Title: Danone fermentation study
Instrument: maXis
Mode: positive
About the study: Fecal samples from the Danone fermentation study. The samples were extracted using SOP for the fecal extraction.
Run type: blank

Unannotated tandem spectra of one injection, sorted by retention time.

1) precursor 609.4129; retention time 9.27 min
peak m/z 相対強度
1 101.0698 4
2 175.1340 4
3 215.1469 5
4 233.1750 5
5 267.1797 4
6 273.1924 4
7 337.1002 5
8 496.3307 8
9 505.3589 4
10 609.4124 100

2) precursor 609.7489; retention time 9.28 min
peak m/z 相対強度
1 81.0305 3
2 101.0700 3
3 117.0928 4
4 175.1391 3
5 186.1212 5
6 244.1671 5
7 247.8267 3
8 311.8880 3
9 438.2863 3
10 609.7484 100

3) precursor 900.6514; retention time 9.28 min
peak m/z 相対強度
1 101.0969 15
2 117.0891 23
3 131.0338 12
4 175.1359 18
5 621.4180 15
6 679.4667 14
7 732.6358 18
8 853.5895 20
9 897.6632 19
10 900.6484 100

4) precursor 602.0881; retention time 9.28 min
peak m/z 相対強度
1 81.0320 27
2 115.0784 33
3 117.0906 100
4 175.1302 48
5 215.1492 69
6 247.8298 81
7 267.1809 57
8 273.1830 27
9 313.1869 27
10 389.2523 41

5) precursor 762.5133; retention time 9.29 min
peak m/z 相対強度
1 87.0453 18
2 99.0800 15
3 206.1429 20
4 409.2673 11
5 447.2887 13
6 525.3539 11
7 760.0297 32
8 760.5384 13
9 760.8956 14
10 762.5155 100

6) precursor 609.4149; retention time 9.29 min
peak m/z 相対強度
1 99.0795 6
2 117.0917 9
3 175.1339 7
4 186.1266 9
5 215.1516 6
6 233.1771 5
7 244.1699 4
8 302.2056 4
9 331.2285 4
10 609.4130 100

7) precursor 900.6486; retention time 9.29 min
peak m/z 相対強度
1 117.0906 21
2 233.1704 13
3 273.1882 11
4 389.2503 15
5 563.3758 12
6 621.4048 16
7 853.5938 12
8 897.6697 20
9 898.1715 15
10 900.6552 100

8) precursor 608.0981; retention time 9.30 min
peak m/z 相対強度
1 215.1458 100
2 233.1777 42
3 244.1646 43
4 267.1858 35
5 292.2110 37
6 325.2134 43
7 343.2184 37
8 583.3747 39
9 605.3926 38
10 605.4343 50

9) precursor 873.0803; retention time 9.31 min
peak m/z 相対強度
1 87.0438 15
2 203.1291 7
3 533.2587 17
4 593.2719 17
5 850.0714 6
6 870.0992 20
7 870.6005 18
8 871.1049 17
9 871.5779 44
10 873.0795 100

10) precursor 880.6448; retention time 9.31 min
peak m/z 相対強度
1 87.0428 57
2 99.0798 35
3 117.0907 88
4 175.1333 77
5 195.1492 51
6 204.1563 40
7 233.1734 100
8 262.1940 39
9 291.2149 39
10 349.2561 42

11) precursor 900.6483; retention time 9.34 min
peak m/z 相対強度
1 117.0913 21
2 157.1229 9
3 233.1755 14
4 389.2541 13
5 447.2902 19
6 505.3303 21
7 563.3763 13
8 621.4286 13
9 679.4625 19
10 900.6450 100

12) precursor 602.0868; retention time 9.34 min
peak m/z 相対強度
1 81.0302 90
2 99.0810 56
3 117.0911 87
4 186.1236 63
5 233.1676 56
6 244.1634 92
7 302.2070 58
8 305.8729 73
9 505.3375 100
10 599.4047 69

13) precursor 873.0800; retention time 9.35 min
peak m/z 相対強度
1 87.0433 7
2 533.2579 10
3 593.2660 15
4 849.5712 7
5 850.0851 8
6 870.0963 29
7 870.6011 27
8 871.1021 11
9 871.5728 34
10 873.0817 100

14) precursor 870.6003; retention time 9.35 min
peak m/z 相対強度
1 87.0434 65
2 115.0751 47
3 117.0908 39
4 175.1322 29
5 460.2225 31
6 533.2507 27
7 592.2673 37
8 593.2763 98
9 849.5763 39
10 870.5944 100

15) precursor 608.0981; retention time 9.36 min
peak m/z 相対強度
1 81.0316 74
2 117.0887 52
3 175.1323 46
4 186.1224 74
5 215.1447 48
6 244.1670 100
7 248.1644 52
8 389.2493 41
9 447.2844 68
10 605.3979 77

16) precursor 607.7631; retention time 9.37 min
peak m/z 相対強度
1 81.0284 64
2 117.0907 100
3 186.1251 71
4 215.1499 89
5 233.1765 67
6 247.8274 64
7 389.2570 62
8 447.2974 59
9 604.4042 72
10 605.4119 87

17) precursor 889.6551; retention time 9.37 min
peak m/z 相対強度
1 101.0975 65
2 117.0913 100
3 175.1338 82
4 233.1738 53
5 302.2094 63
6 331.2262 52
7 621.4207 58
8 679.4620 53
9 887.5959 55
10 888.0971 49

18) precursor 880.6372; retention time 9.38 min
peak m/z 相対強度
1 115.0748 48
2 117.0910 100
3 137.1056 37
4 157.1243 52
5 175.1311 73
6 233.1756 68
7 262.1949 31
8 291.2155 41
9 349.2551 36
10 878.6260 27

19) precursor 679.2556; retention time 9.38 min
peak m/z 相対強度
1 135.1158 3
2 175.1336 3
3 337.1027 52
4 338.1051 9
5 365.1373 100
6 366.1406 25
7 367.1453 4
8 631.4105 3
9 675.9390 3
10 677.4153 20

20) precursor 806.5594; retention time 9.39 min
peak m/z 相対強度
1 87.0426 16
2 117.0897 12
3 175.1293 15
4 207.1266 15
5 728.4708 10
6 802.6131 24
7 803.5801 17
8 803.6290 17
9 804.5743 30
10 806.5544 100

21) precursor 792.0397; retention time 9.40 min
peak m/z 相対強度
1 99.0772 19
2 157.1197 17
3 190.9056 33
4 235.1638 15
5 293.2105 17
6 788.5447 16
7 789.0573 32
8 789.5453 21
9 789.5696 22
10 792.0361 100

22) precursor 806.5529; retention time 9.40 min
peak m/z 相対強度
1 81.0297 7
2 117.0897 7
3 603.4271 8
4 685.3209 6
5 764.1894 9
6 802.5970 16
7 803.6132 7
8 804.0961 19
9 804.5749 16
10 806.5522 100

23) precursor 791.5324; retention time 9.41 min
peak m/z 相対強度
1 157.1214 26
2 177.1210 10
3 190.9027 14
4 233.1810 18
5 284.8115 11
6 747.5014 10
7 789.0645 29
8 789.5524 34
9 789.6231 14
10 791.5276 100

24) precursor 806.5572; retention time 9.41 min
peak m/z 相対強度
1 117.0914 10
2 157.1214 8
3 159.1448 5
4 200.1214 6
5 322.7296 5
6 505.3370 6
7 802.6032 5
8 804.1076 8
9 804.5972 10
10 806.5588 100

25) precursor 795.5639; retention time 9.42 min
peak m/z 相対強度
1 99.0802 12
2 157.1208 34
3 190.8987 13
4 206.1383 17
5 235.1592 15
6 791.5398 68
7 792.0358 100
8 792.5376 60
9 793.0426 45
10 793.4974 46

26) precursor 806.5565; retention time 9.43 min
peak m/z 相対強度
1 87.0434 5
2 99.0845 8
3 175.1339 9
4 215.1704 9
5 235.1645 6
6 781.1688 5
7 795.6038 6
8 804.0796 11
9 804.5978 8
10 806.5530 100

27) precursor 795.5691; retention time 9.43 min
peak m/z 相対強度
1 99.0800 26
2 157.1230 35
3 206.1378 18
4 208.9109 13
5 215.1650 15
6 791.5400 55
7 792.0375 100
8 792.5331 55
9 793.0367 32
10 793.4906 49

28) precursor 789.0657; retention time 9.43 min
peak m/z 相対強度
1 87.0453 42
2 117.0917 32
3 206.1426 35
4 785.5161 52
5 786.0180 44
6 786.5358 27
7 786.5801 29
8 787.0353 26
9 787.5433 30
10 789.0568 100

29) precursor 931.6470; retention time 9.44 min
peak m/z 相対強度
1 99.0791 6
2 117.0897 14
3 337.1011 7
4 880.6198 5
5 880.9479 5
6 928.1486 6
7 928.6585 4
8 929.1743 26
9 929.6776 30
10 931.6425 100

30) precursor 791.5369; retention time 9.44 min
peak m/z 相対強度
1 87.0436 9
2 99.0813 13
3 157.1203 8
4 233.1660 8
5 235.1616 11
6 747.4829 9
7 768.5310 14
8 789.0543 14
9 789.5535 14
10 791.5300 100

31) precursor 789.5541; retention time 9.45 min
peak m/z 相対強度
1 99.0779 53
2 215.1639 38
3 258.1649 32
4 769.5328 34
5 785.5118 87
6 786.0173 49
7 786.5269 100
8 787.0410 67
9 787.5479 42
10 789.5511 81

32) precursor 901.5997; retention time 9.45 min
peak m/z 相対強度
1 87.0433 20
2 117.0899 6
3 145.0875 5
4 175.1306 9
5 186.1247 6
6 878.5908 7
7 899.1223 39
8 899.6198 41
9 899.9683 8
10 901.6017 100

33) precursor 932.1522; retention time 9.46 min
peak m/z 相対強度
1 175.1308 4
2 233.1759 4
3 389.2506 5
4 880.6244 4
5 928.6631 5
6 929.1737 17
7 929.6743 17
8 930.1747 14
9 930.6293 12
10 932.1477 100

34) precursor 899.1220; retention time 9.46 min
peak m/z 相対強度
1 87.0439 41
2 157.1236 25
3 203.1306 29
4 841.5809 24
5 841.9188 24
6 842.2483 28
7 878.5967 74
8 879.0969 39
9 880.1000 27
10 899.1185 100

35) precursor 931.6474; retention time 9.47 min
peak m/z 相対強度
1 389.2513 2
2 621.4132 4
3 679.4556 3
4 843.5809 3
5 880.2689 4
6 928.6553 5
7 929.1689 17
8 929.5950 4
9 929.6732 16
10 931.6473 100

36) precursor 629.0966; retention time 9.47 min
peak m/z 相対強度
1 81.0319 5
2 99.0836 5
3 117.0925 5
4 175.1332 6
5 215.1532 5
6 273.1827 5
7 300.1887 4
8 389.2497 5
9 621.4298 5
10 629.0953 100

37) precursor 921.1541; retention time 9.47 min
peak m/z 相対強度
1 117.0910 100
2 175.1355 67
3 215.1470 48
4 233.1739 63
5 321.9290 35
6 418.2931 27
7 677.9766 71
8 789.9865 59
9 917.1332 38
10 919.3167 27

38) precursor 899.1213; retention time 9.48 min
peak m/z 相対強度
1 81.0311 20
2 87.0431 71
3 117.0932 15
4 337.1015 15
5 841.9133 28
6 878.5975 31
7 879.1010 24
8 879.5992 24
9 897.6205 18
10 899.1214 100

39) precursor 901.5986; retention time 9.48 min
peak m/z 相対強度
1 87.0445 13
2 841.9074 3
3 878.5959 6
4 879.1047 8
5 879.5883 4
6 880.1007 3
7 899.1165 27
8 899.2631 4
9 899.6235 27
10 901.5980 100

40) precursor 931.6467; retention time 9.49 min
peak m/z 相対強度
1 81.0325 4
2 87.0423 3
3 117.0924 4
4 175.1310 2
5 447.2953 2
6 928.1683 3
7 928.6562 3
8 929.1755 15
9 929.6665 10
10 931.6459 100

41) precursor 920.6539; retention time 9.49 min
peak m/z 相対強度
1 117.0906 100
2 175.1325 42
3 215.1451 48
4 244.1646 39
5 273.1870 30
6 677.9659 33
7 737.4971 28
8 916.6255 32
9 917.1274 37
10 918.9626 28

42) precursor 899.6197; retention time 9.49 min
peak m/z 相対強度
1 87.0437 70
2 203.1265 22
3 261.1715 12
4 841.9100 20
5 878.5872 40
6 879.0985 23
7 879.5837 15
8 880.0991 13
9 897.6600 15
10 899.6223 100

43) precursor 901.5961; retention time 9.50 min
peak m/z 相対強度
1 87.0441 12
2 200.1213 3
3 203.1265 3
4 849.5777 4
5 878.5947 5
6 879.0949 6
7 899.1248 26
8 899.2726 2
9 899.6201 28
10 901.5983 100

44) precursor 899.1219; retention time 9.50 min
peak m/z 相対強度
1 87.0423 76
2 117.0914 20
3 841.5786 26
4 842.2516 39
5 842.5842 24
6 878.5968 92
7 879.1008 50
8 879.6077 35
9 897.1412 64
10 899.1241 100

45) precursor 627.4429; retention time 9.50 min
peak m/z 相対強度
1 81.0296 47
2 117.0907 65
3 175.1371 49
4 186.1238 58
5 190.9000 68
6 247.8295 49
7 267.1783 100
8 273.1863 65
9 389.2535 53
10 505.3391 48

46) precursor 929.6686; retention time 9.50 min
peak m/z 相対強度
1 115.0762 15
2 117.0906 20
3 175.1324 31
4 389.2646 13
5 447.2943 15
6 621.4174 13
7 737.5020 22
8 844.5884 14
9 853.5699 13
10 929.6677 100

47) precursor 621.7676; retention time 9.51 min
peak m/z 相対強度
1 81.0315 38
2 157.1198 19
3 186.1213 25
4 190.8987 21
5 215.1384 24
6 247.8342 28
7 273.1835 18
8 302.2010 17
9 619.3705 100
10 619.4418 21

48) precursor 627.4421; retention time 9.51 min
peak m/z 相対強度
1 81.0303 61
2 99.0790 45
3 117.0903 100
4 157.1036 39
5 175.1306 41
6 190.8994 72
7 247.8326 55
8 267.1704 67
9 351.2212 38
10 505.3358 42

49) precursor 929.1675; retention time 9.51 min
peak m/z 相対強度
1 99.0783 16
2 117.0870 20
3 447.2934 21
4 505.3284 15
5 679.4610 27
6 795.5346 15
7 853.5773 26
8 880.9508 18
9 926.6915 13
10 929.1714 100

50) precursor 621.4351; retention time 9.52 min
peak m/z 相対強度
1 117.0910 73
2 186.1204 24
3 215.1434 27
4 248.1683 22
5 273.1898 31
6 380.2455 25
7 389.2498 24
8 409.2648 32
9 618.7430 21
10 619.3596 100

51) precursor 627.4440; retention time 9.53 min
peak m/z 相対強度
1 81.0299 71
2 99.0792 88
3 117.0900 76
4 175.1320 78
5 186.1246 100
6 190.8992 47
7 215.1446 47
8 244.1651 50
9 247.8301 88
10 627.4520 58

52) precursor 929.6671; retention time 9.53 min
peak m/z 相対強度
1 117.0909 34
2 233.1725 14
3 389.2482 22
4 447.2910 21
5 505.3335 14
6 563.3837 27
7 621.4227 23
8 795.5496 18
9 927.1878 15
10 929.6700 100

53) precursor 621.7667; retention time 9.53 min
peak m/z 相対強度
1 81.0310 22
2 117.0905 58
3 175.1338 31
4 215.1469 50
5 233.1729 29
6 244.1642 23
7 267.1807 21
8 371.2372 21
9 563.3731 28
10 619.3697 100

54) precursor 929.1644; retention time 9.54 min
peak m/z 相対強度
1 117.0902 16
2 175.1318 11
3 447.2908 17
4 505.3300 17
5 563.3776 15
6 564.3834 10
7 679.4577 12
8 795.5342 11
9 927.1936 14
10 929.1665 100

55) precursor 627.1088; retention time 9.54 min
peak m/z 相対強度
1 99.0808 66
2 117.0882 84
3 186.1228 91
4 190.9008 63
5 215.1447 91
6 247.8243 100
7 305.8672 64
8 447.2896 74
9 505.3365 83
10 621.4254 74

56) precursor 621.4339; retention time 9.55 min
peak m/z 相対強度
1 81.0302 29
2 186.1271 31
3 244.1661 27
4 247.8295 39
5 267.1768 33
6 331.2073 24
7 389.2567 21
8 438.2834 30
9 447.2932 30
10 619.3651 100

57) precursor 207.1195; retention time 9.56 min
peak m/z 相対強度
1 83.0600 15
2 124.0841 9
3 124.9739 3
4 125.0667 4
5 140.9765 3
6 148.0886 23
7 165.0235 3
8 165.1147 100
9 166.0962 14
10 173.1349 3

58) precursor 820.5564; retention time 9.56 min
peak m/z 相対強度
1 81.0710 11
2 157.1200 13
3 233.1810 9
4 337.1058 11
5 764.2124 12
6 797.5419 12
7 817.6750 9
8 818.0875 19
9 818.5753 19
10 820.5556 100

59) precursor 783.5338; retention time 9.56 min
peak m/z 相対強度
1 87.0407 24
2 99.0803 13
3 117.0904 16
4 175.1347 19
5 767.8636 12
6 781.2119 36
7 781.2785 15
8 781.5352 57
9 781.8871 36
10 783.5330 100

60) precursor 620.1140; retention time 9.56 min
peak m/z 相対強度
1 117.0892 100
2 175.1303 43
3 186.1266 54
4 215.1461 57
5 244.1685 45
6 350.2166 44
7 351.2314 42
8 389.2520 50
9 505.3396 44
10 603.4207 45

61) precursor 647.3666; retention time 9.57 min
peak m/z 相対強度
1 117.0912 5
2 177.1297 2
3 337.1043 100
4 338.1108 8
5 338.9389 2
6 417.2588 3
7 438.7729 2
8 644.4605 3
9 645.5359 3
10 647.3636 52

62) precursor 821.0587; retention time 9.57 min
peak m/z 相対強度
1 99.0799 8
2 117.0948 11
3 157.1217 10
4 233.1732 6
5 337.1028 12
6 764.5253 10
7 818.0717 14
8 818.5761 19
9 819.0924 15
10 821.0659 100

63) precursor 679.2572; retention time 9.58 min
peak m/z 相対強度
1 337.1069 66
2 338.1031 4
3 365.1355 100
4 366.1371 22
5 367.1399 4
6 628.7758 3
7 631.4070 4
8 675.9554 4
9 677.4113 27
10 677.4738 4

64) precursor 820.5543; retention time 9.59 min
peak m/z 相対強度
1 99.0794 12
2 115.0748 10
3 157.1225 14
4 166.1280 10
5 337.1017 10
6 765.5311 10
7 818.0725 40
8 818.5814 37
9 818.7007 9
10 820.5503 100

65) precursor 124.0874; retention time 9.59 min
peak m/z 相対強度
1 84.0457 1
2 124.0870 100

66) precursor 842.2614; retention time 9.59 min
peak m/z 相対強度
1 87.0437 13
2 157.1038 15
3 233.1749 14
4 337.1063 25
5 783.1786 15
6 783.5262 15
7 783.8687 22
8 839.9304 21
9 840.2573 28
10 842.2555 100

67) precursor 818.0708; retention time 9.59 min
peak m/z 相対強度
1 87.0425 20
2 99.0790 27
3 797.5519 34
4 798.0552 22
5 814.5455 100
6 815.0408 70
7 815.5543 84
8 816.0649 62
9 816.5649 47
10 818.0738 70

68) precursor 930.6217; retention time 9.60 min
peak m/z 相対強度
1 87.0429 8
2 99.0804 8
3 233.1737 9
4 621.4277 9
5 679.4633 14
6 795.5395 7
7 908.1183 9
8 928.1467 32
9 928.6480 46
10 930.6232 100

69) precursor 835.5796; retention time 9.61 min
peak m/z 相対強度
1 87.0432 17
2 117.0904 15
3 215.1464 13
4 233.1760 17
5 337.1044 22
6 496.3276 15
7 525.3541 13
8 783.8702 15
9 833.0958 13
10 835.5797 100

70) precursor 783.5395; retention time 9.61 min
peak m/z 相対強度
1 87.0429 27
2 229.1405 15
3 325.2140 11
4 495.3262 12
5 496.8364 11
6 698.4553 13
7 781.2065 36
8 781.5461 41
9 781.8853 44
10 783.5311 100

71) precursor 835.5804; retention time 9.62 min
peak m/z 相対強度
1 87.0441 13
2 99.0788 15
3 117.0897 25
4 325.2190 12
5 337.1028 16
6 409.2670 12
7 496.3435 13
8 833.0865 18
9 833.6070 16
10 835.5775 100

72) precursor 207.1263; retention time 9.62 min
peak m/z 相対強度
1 83.0626 10
2 124.0841 11
3 148.0871 43
4 149.0737 3
5 149.0928 5
6 150.0593 2
7 165.1135 61
8 166.1021 11
9 167.1011 5
10 207.1234 100

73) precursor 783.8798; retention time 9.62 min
peak m/z 相対強度
1 81.0311 13
2 87.0429 27
3 115.0758 12
4 190.9001 9
5 496.3201 8
6 781.2148 28
7 781.5509 29
8 781.8731 25
9 782.2048 23
10 783.8763 100

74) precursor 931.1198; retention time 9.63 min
peak m/z 相対強度
1 87.0430 9
2 99.0798 3
3 853.5934 2
4 907.6193 6
5 908.1231 3
6 909.1034 3
7 928.1414 30
8 928.6451 29
9 929.1527 23
10 931.1235 100

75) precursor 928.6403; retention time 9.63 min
peak m/z 相対強度
1 87.0451 52
2 117.0906 37
3 341.2028 17
4 563.3771 23
5 621.4261 16
6 907.6292 29
7 908.1173 56
8 908.6184 17
9 909.1185 21
10 928.6470 100

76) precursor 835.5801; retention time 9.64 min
peak m/z 相対強度
1 87.0435 14
2 99.0794 13
3 157.1226 17
4 467.3136 12
5 782.8602 15
6 783.8700 12
7 795.5407 13
8 833.1202 18
9 833.5949 14
10 835.5800 100

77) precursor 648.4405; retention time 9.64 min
peak m/z 相対強度
1 157.1107 2
2 302.2116 3
3 337.0644 7
4 337.1047 100
5 338.1017 10
6 628.7457 2
7 646.1151 2
8 646.4208 5
9 646.8812 2
10 648.4433 39

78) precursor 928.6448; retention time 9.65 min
peak m/z 相対強度
1 87.0441 37
2 117.0907 9
3 203.1290 28
4 737.5031 9
5 907.6147 22
6 908.1193 21
7 908.6237 22
8 925.6580 13
9 926.1790 14
10 928.6448 100

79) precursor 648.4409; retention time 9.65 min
peak m/z 相対強度
1 81.0316 4
2 117.0922 9
3 175.1295 6
4 337.1042 100
5 338.1074 14
6 371.2434 4
7 505.3286 4
8 646.4222 7
9 646.9209 4
10 648.4431 67

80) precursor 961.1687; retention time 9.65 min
peak m/z 相対強度
1 337.1084 16
2 505.3386 7
3 619.4008 6
4 930.6169 6
5 957.6467 7
6 958.1882 12
7 958.6795 16
8 959.2019 11
9 959.6550 30
10 961.1678 100

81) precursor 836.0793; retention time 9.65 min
peak m/z 相対強度
1 81.0306 13
2 117.0936 10
3 337.1074 14
4 467.8149 9
5 737.5010 10
6 783.5349 12
7 784.2054 9
8 833.0955 10
9 833.6011 13
10 836.0782 100

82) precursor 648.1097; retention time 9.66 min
peak m/z 相対強度
1 117.0905 8
2 186.1225 6
3 215.1442 5
4 247.8288 4
5 267.1810 6
6 337.1049 100
7 338.1114 11
8 389.2530 4
9 646.4338 6
10 648.1072 74

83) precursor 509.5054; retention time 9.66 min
peak m/z 相対強度
1 226.2183 11
2 254.2477 84
3 255.2514 15
4 271.2687 30
5 281.2953 17
6 282.2809 100
7 283.2808 26
8 299.3077 21
9 310.3133 13
10 509.5079 90

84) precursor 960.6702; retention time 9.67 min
peak m/z 相対強度
1 117.0941 3
2 244.1654 3
3 337.1066 7
4 506.3415 4
5 795.5417 4
6 957.2029 4
7 957.6799 8
8 958.1941 14
9 958.6901 12
10 960.6647 100

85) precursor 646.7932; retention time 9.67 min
peak m/z 相対強度
1 115.0743 6
2 117.0904 17
3 215.1490 7
4 273.1801 6
5 302.2113 8
6 331.2289 9
7 337.1063 100
8 338.1121 10
9 584.4210 6
10 643.9525 6

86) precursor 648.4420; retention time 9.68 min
peak m/z 相対強度
1 117.0922 6
2 215.1434 5
3 233.1771 5
4 244.1716 4
5 267.1778 6
6 302.2094 5
7 337.1046 64
8 338.1039 6
9 646.4167 4
10 648.4416 100

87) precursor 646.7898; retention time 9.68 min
peak m/z 相対強度
1 117.0903 17
2 175.1325 12
3 186.1284 17
4 215.1448 16
5 247.8273 9
6 287.1982 8
7 331.2513 7
8 337.1035 100
9 389.2542 10
10 438.2834 10

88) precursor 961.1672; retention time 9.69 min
peak m/z 相対強度
1 117.0914 2
2 360.2529 2
3 957.1958 2
4 957.6771 6
5 957.9965 2
6 958.1837 22
7 958.6940 20
8 959.1942 13
9 959.6617 22
10 961.1692 100

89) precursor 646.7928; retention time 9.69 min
peak m/z 相対強度
1 81.0310 14
2 117.0906 23
3 175.1336 16
4 186.1227 18
5 233.1771 13
6 247.8250 18
7 267.1750 20
8 337.1060 100
9 505.3446 16
10 603.4082 15

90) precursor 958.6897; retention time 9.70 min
peak m/z 相対強度
1 87.0441 18
2 99.0800 21
3 117.0919 18
4 337.1055 14
5 563.3731 15
6 720.4925 18
7 737.4845 19
8 899.6029 17
9 955.7258 21
10 958.6927 100

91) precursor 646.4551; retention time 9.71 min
peak m/z 相対強度
1 81.0312 15
2 99.0789 16
3 117.0912 26
4 175.1321 23
5 186.1267 18
6 215.1447 31
7 248.1652 15
8 267.1781 18
9 337.1046 100
10 563.3698 15

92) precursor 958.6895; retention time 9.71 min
peak m/z 相対強度
1 117.0909 19
2 175.1343 22
3 337.1052 24
4 389.2599 23
5 447.2935 20
6 505.3403 20
7 679.4583 19
8 795.5386 18
9 853.5926 19
10 958.6919 100

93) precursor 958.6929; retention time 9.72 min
peak m/z 相対強度
1 99.0803 18
2 117.0889 15
3 175.1292 18
4 447.2919 11
5 563.3726 13
6 621.4227 10
7 737.4996 10
8 956.7019 10
9 957.1656 11
10 958.6870 100

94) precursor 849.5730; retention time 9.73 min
peak m/z 相対強度
1 87.0423 12
2 117.0890 9
3 562.8972 8
4 805.5421 16
5 826.5612 14
6 845.0844 15
7 846.0748 11
8 847.0912 26
9 847.6017 22
10 849.5681 100

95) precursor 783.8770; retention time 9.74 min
peak m/z 相対強度
1 117.0887 5
2 157.1210 4
3 233.1731 4
4 583.3929 5
5 776.5327 4
6 780.2364 4
7 781.5339 11
8 781.8768 26
9 782.2219 25
10 783.8739 100

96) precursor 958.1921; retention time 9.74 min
peak m/z 相対強度
1 117.0892 21
2 175.1303 17
3 233.1789 18
4 563.3789 17
5 621.4146 18
6 679.4515 20
7 737.5015 18
8 911.6208 20
9 955.6965 20
10 958.1915 100

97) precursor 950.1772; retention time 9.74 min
peak m/z 相対強度
1 87.0437 29
2 117.0904 100
3 175.1309 43
4 186.1255 25
5 233.1765 36
6 244.1679 27
7 273.1822 24
8 302.2083 29
9 946.1588 31
10 946.6420 23

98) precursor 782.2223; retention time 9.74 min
peak m/z 相対強度
1 87.0425 46
2 244.1631 34
3 371.2402 28
4 447.2998 37
5 505.3243 35
6 621.4193 30
7 679.4790 34
8 779.5001 31
9 779.5515 48
10 782.2259 100

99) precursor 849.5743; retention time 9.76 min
peak m/z 相対強度
1 175.1379 5
2 233.1730 5
3 525.3491 5
4 805.5198 5
5 827.0724 13
6 845.5770 10
7 847.0339 9
8 847.0977 23
9 847.5894 19
10 849.5758 100

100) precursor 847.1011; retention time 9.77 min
peak m/z 相対強度
1 157.1231 21
2 842.5791 22
3 842.9231 45
4 843.2388 33
5 843.5597 84
6 844.0537 100
7 844.5789 67
8 845.0806 51
9 845.5754 21
10 847.1064 75

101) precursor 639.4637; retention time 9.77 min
peak m/z 相対強度
1 81.0307 88
2 117.0900 93
3 186.1246 59
4 244.1618 78
5 380.2446 84
6 438.2744 65
7 467.3033 76
8 563.3709 62
9 636.9401 100
10 637.1900 73

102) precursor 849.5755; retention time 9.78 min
peak m/z 相対強度
1 87.0413 5
2 99.0802 7
3 157.1224 9
4 175.1323 5
5 337.1063 5
6 846.5910 8
7 847.0942 35
8 847.2581 10
9 847.6011 36
10 849.5740 100

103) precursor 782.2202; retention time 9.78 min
peak m/z 相対強度
1 87.0425 77
2 117.0899 44
3 371.2396 44
4 380.2442 44
5 467.3093 38
6 496.3295 43
7 563.3726 40
8 779.5171 57
9 780.5134 44
10 782.2196 100

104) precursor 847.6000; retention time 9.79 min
peak m/z 相対強度
1 117.0906 25
2 157.1215 37
3 797.5607 20
4 827.0657 26
5 843.5518 66
6 844.0592 81
7 844.5759 78
8 845.0847 82
9 845.5997 44
10 847.5884 100

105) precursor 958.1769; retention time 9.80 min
peak m/z 相対強度
1 87.0432 24
2 203.1284 14
3 621.4226 14
4 737.4959 11
5 911.6324 10
6 936.6428 17
7 937.1474 12
8 954.6937 10
9 956.2142 13
10 958.1844 100

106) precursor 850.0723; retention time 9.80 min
peak m/z 相対強度
1 157.1230 7
2 805.5446 7
3 827.0811 7
4 827.5792 6
5 846.5906 7
6 847.0988 24
7 847.6001 12
8 847.6908 5
9 848.0992 9
10 850.0779 100

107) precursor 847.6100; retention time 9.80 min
peak m/z 相対強度
1 99.0808 16
2 157.1281 16
3 827.0904 28
4 827.5770 43
5 843.5720 45
6 844.0726 74
7 844.5715 100
8 845.0863 23
9 845.5788 26
10 847.5983 74

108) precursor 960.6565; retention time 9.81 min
peak m/z 相対強度
1 87.0440 3
2 621.4182 3
3 679.4615 2
4 936.6432 4
5 937.1453 4
6 957.1623 12
7 957.6631 16
8 958.1812 22
9 958.6833 17
10 960.6629 100

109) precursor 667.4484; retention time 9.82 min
peak m/z 相対強度
1 203.1268 22
2 248.1652 25
3 302.2047 15
4 302.7146 16
5 313.1960 25
6 647.6678 17
7 648.0999 33
8 663.4464 15
9 664.4609 18
10 667.4548 100

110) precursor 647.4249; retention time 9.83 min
peak m/z 相対強度
1 87.0430 11
2 99.0824 14
3 117.0900 16
4 186.1258 11
5 215.1459 18
6 337.1022 88
7 389.2493 13
8 621.4251 11
9 645.7767 16
10 647.4252 100

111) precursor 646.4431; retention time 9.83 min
peak m/z 相対強度
1 81.0310 21
2 87.0436 34
3 186.1239 29
4 233.1746 21
5 247.8305 36
6 248.1639 26
7 267.1739 18
8 273.1867 24
9 337.1050 100
10 447.2896 26

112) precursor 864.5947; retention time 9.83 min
peak m/z 相対強度
1 337.0984 9
2 371.2399 8
3 860.2372 14
4 860.5817 31
5 860.9116 16
6 861.2438 18
7 861.5958 14
8 862.1155 11
9 862.6349 14
10 864.5995 100

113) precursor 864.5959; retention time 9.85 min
peak m/z 相対強度
1 117.0926 8
2 365.1412 9
3 841.5822 13
4 860.5894 11
5 860.9146 31
6 861.2592 13
7 861.6058 19
8 862.1196 16
9 862.6243 16
10 864.6004 100

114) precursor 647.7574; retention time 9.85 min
peak m/z 相対強度
1 87.0439 11
2 117.0892 9
3 247.8285 11
4 337.1037 100
5 338.1089 13
6 447.2964 13
7 467.3118 9
8 563.3729 9
9 645.7730 16
10 647.7598 77

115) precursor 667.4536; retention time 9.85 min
peak m/z 相対強度
1 87.0423 10
2 117.0914 29
3 175.1357 26
4 225.8230 10
5 267.1871 21
6 322.2025 12
7 648.4519 15
8 665.6552 12
9 665.9532 29
10 667.4513 100

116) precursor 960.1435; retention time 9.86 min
peak m/z 相対強度
1 87.0431 10
2 99.0792 2
3 679.4656 2
4 936.6388 4
5 937.1411 4
6 937.6527 4
7 957.1625 27
8 957.6675 30
9 958.1771 24
10 960.1453 100

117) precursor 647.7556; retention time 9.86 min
peak m/z 相対強度
1 81.0317 6
2 87.0442 8
3 325.2184 8
4 337.1053 100
5 338.1132 13
6 380.2498 5
7 389.2519 5
8 505.3390 5
9 646.1060 11
10 647.7585 45

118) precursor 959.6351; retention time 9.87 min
peak m/z 相対強度
1 81.0311 3
2 87.0430 10
3 261.1669 2
4 679.4625 2
5 936.6360 9
6 937.1330 6
7 937.6323 5
8 957.1681 32
9 957.6613 29
10 959.6412 100
